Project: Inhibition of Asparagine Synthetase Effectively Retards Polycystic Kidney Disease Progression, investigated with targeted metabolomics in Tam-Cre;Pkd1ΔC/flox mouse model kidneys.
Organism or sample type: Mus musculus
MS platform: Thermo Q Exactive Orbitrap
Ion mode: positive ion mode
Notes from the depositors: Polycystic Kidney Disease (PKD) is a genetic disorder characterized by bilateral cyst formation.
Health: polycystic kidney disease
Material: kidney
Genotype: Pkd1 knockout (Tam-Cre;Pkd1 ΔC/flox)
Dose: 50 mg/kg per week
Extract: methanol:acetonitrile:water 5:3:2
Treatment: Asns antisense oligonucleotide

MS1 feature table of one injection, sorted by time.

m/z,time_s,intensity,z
470.351,153,6.3e4,-
371.277,153,1.5e5,-
366.321,153,1.3e5,-
445.120,153,6.6e4,-
463.131,153,6.3e4,-
144.982,153,6.2e5,1
327.251,153,1.8e5,-
99.014,153,5.8e4,-
485.356,154,4.2e5,2
487.833,154,2.7e5,2
322.295,154,1.4e5,-
305.269,154,1.1e5,-
569.364,154,6.0e4,-
490.311,154,5.7e4,-
553.390,154,5.2e5,-
463.343,154,4.0e5,2
465.820,154,3.6e5,2
383.101,154,6.8e4,-
159.969,154,5.7e4,-
443.807,154,2.8e5,2
302.215,154,1.0e5,-
864.625,154,9.9e4,1
446.285,154,9.7e4,-
441.329,155,2.4e5,2
224.056,155,2.2e5,-
175.098,155,1.8e5,-
169.145,155,1.1e5,-
99.013,155,8.1e4,-
110.071,155,1.2e6,-
554.393,155,1.8e5,-
820.599,155,1.8e5,1
421.794,155,1.1e5,2
576.466,155,1.1e5,1
825.556,155,9.4e4,-
305.303,156,8.8e4,-
424.272,156,6.2e4,-
533.414,156,5.8e4,-
776.575,156,2.8e5,1
378.321,156,2.3e5,1
781.529,156,1.2e5,1
